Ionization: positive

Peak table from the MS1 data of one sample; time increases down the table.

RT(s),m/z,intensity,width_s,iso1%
923,642.575,9.8e1,10,-
923,477.414,9.3e1,18,-
923,638.624,9.1e1,5,-
923,488.410,9.0e1,4,-
923,449.373,6.5e1,5,-
923,596.502,5.9e1,9,-
923,499.387,5.6e1,4,-
923,420.351,5.2e1,5,-
923,429.307,5.2e1,9,-
924,565.539,1.1e2,11,-
924,545.477,1.0e2,5,-
924,676.653,7.5e1,11,-
924,473.356,6.1e1,3,-
924,747.559,4.0e1,6,-
924,383.216,3.9e1,6,-
924,665.649,3.9e1,7,-
924,378.317,3.4e1,5,-
924,540.435,9.5e1,4,-
924,585.497,8.5e1,2,-
924,664.657,8.1e1,8,-
924,461.376,6.8e1,18,-
924,391.289,6.2e1,6,-
924,446.357,5.9e1,5,-
924,673.614,5.0e1,3,-
924,663.454,4.7e1,3,-
924,103.961,4.3e1,11,-
924,791.561,4.2e1,4,-
925,646.616,1.0e2,4,-
925,453.411,1.0e2,15,-
925,702.521,9.8e1,20,-
925,463.396,9.3e1,32,-
925,513.405,5.5e1,7,-
925,414.402,4.3e1,15,-
925,256.911,3.5e1,5,-
925,284.911,1.0e2,34,-
925,650.634,9.3e1,14,-
925,512.406,8.8e1,15,-
925,810.520,8.5e1,5,72
925,672.620,8.2e1,9,-
925,746.561,7.0e1,6,-
925,654.578,6.2e1,4,-
925,494.807,5.0e1,7,-
925,158.967,5.0e1,13,-
925,691.663,4.4e1,10,-
925,815.467,3.9e1,5,-
926,186.982,1.4e2,17,-
926,648.627,1.1e2,8,-
926,513.511,8.9e1,11,-
926,633.604,7.5e1,7,-
926,645.610,5.2e1,7,-
926,651.655,4.8e1,3,-
926,795.543,4.6e1,5,-
926,700.660,3.9e1,12,-
926,636.630,1.1e2,5,-
926,617.569,8.3e1,13,-
926,448.384,7.9e1,11,-
926,609.605,7.8e1,9,-
926,555.563,7.3e1,7,-
926,500.407,7.0e1,6,-
926,379.300,6.2e1,4,-
926,555.447,5.1e1,5,-
926,313.906,4.3e1,6,-
926,663.444,4.2e1,3,-
926,458.469,4.2e1,5,-
927,497.482,1.6e2,14,-
927,464.414,1.5e2,10,-
927,542.445,1.5e2,5,-
927,622.608,1.5e2,11,-
927,423.355,9.6e1,20,-
927,501.403,7.5e1,8,-
927,434.372,6.2e1,5,-
927,616.464,6.0e1,5,-
927,747.551,3.8e1,3,-
927,593.564,1.3e2,16,-
927,577.540,1.2e2,23,-
927,628.556,1.2e2,7,-
927,658.501,1.0e2,15,-
927,366.319,6.7e1,3,-
927,690.660,6.6e1,3,-
927,569.480,6.1e1,5,-
927,712.627,4.7e1,3,-
927,351.272,4.2e1,6,-
927,354.281,4.1e1,3,-
927,751.495,3.9e1,5,-
928,483.464,1.3e2,6,-
928,271.276,1.1e2,6,-
928,499.498,9.4e1,32,-
928,422.370,9.0e1,13,-
928,612.530,7.7e1,4,-
928,670.596,7.5e1,9,68
928,654.588,7.1e1,10,-
928,540.426,7.0e1,4,-
928,457.349,6.3e1,6,-
928,794.559,5.9e1,8,-
928,363.284,4.4e1,4,-
929,632.600,1.3e2,4,-
929,469.452,8.8e1,5,-
929,515.423,8.1e1,7,-
929,486.495,7.2e1,13,-
929,568.463,7.0e1,6,-
929,528.546,5.1e1,3,-
929,680.688,4.6e1,5,-
929,156.993,3.8e1,12,-
929,678.249,3.8e1,9,-
929,601.530,9.2e1,11,-
929,435.362,8.7e1,35,-
929,487.379,8.3e1,19,-
929,457.340,5.6e1,10,-
929,453.777,4.1e1,6,-
929,689.657,3.9e1,5,-
930,366.314,7.6e1,6,-
930,675.647,5.4e1,6,-
930,790.582,4.8e1,6,-
930,704.688,4.8e1,6,-
930,714.662,3.6e1,6,-
930,464.420,1.6e2,6,-
930,557.470,9.4e1,4,-
930,599.509,8.6e1,15,-
930,585.503,8.1e1,4,-
930,658.609,7.5e1,5,-
930,678.674,6.1e1,8,-
930,645.599,6.0e1,8,-
930,637.637,5.8e1,5,-
930,542.551,5.6e1,5,-
930,419.325,5.5e1,9,-
930,415.310,4.8e1,4,-
930,427.395,4.6e1,3,-
930,471.350,4.2e1,6,-
931,243.885,1.2e2,16,-
931,545.474,1.1e2,12,-
931,517.440,1.1e2,14,-
931,540.436,8.3e1,12,-
931,379.307,7.0e1,7,-
931,661.623,6.7e1,12,-
931,428.416,5.5e1,4,-
931,398.360,4.6e1,7,-
931,392.297,3.8e1,3,-
931,730.713,3.4e1,3,-
931,141.987,1.4e2,16,-
931,526.424,1.3e2,29,-
931,619.580,9.1e1,23,-
931,645.588,7.3e1,6,-
931,527.433,7.2e1,2,-
931,647.618,6.9e1,7,-
931,613.519,6.5e1,5,-
931,500.412,6.0e1,7,-
931,473.380,5.7e1,4,-
931,700.648,5.3e1,7,-
931,795.560,3.7e1,4,-
931,382.344,3.6e1,5,-
931,920.707,3.5e1,9,-
931,430.433,3.4e1,5,-
932,598.521,1.5e2,5,-
932,648.619,1.3e2,5,-
932,589.536,1.2e2,7,-
932,644.597,1.2e2,12,-
932,603.557,1.1e2,4,-
932,660.625,9.7e1,22,-
932,451.391,8.4e1,19,-
932,442.430,8.3e1,3,-
932,489.411,7.3e1,6,-
932,349.273,4.3e1,6,-
932,341.287,3.5e1,4,-
932,469.447,1.1e2,6,-
932,686.624,7.1e1,3,-
932,744.566,5.2e1,4,-
933,502.432,1.3e2,13,-
933,424.371,1.3e2,43,-
933,571.480,1.2e2,6,-
933,471.466,7.7e1,35,-
933,684.608,7.2e1,8,-
933,583.590,7.1e1,13,-
933,514.528,7.1e1,3,-
933,460.381,6.6e1,4,-
933,245.882,6.5e1,10,-
933,394.339,6.5e1,13,-
933,625.623,5.9e1,6,-
933,569.488,5.3e1,5,-
933,432.351,5.0e1,5,-
933,313.240,3.7e1,3,-
933,454.427,1.6e2,9,-
933,642.574,1.1e2,5,-
933,650.648,8.4e1,6,-
933,629.564,6.4e1,3,-
933,528.534,6.2e1,4,-
933,668.605,6.1e1,3,-
933,458.463,5.2e1,2,-
933,407.335,4.9e1,4,-
933,730.550,3.6e1,3,-
934,553.547,1.4e2,5,-
934,481.448,1.3e2,12,-
934,615.515,1.3e2,15,-
934,610.613,1.3e2,21,-
934,644.590,1.3e2,4,-
934,605.577,1.0e2,4,-
934,421.349,7.6e1,31,-
934,597.499,6.6e1,6,-
934,649.628,6.4e1,18,-
934,671.610,4.5e1,5,-
934,488.411,1.1e2,12,-
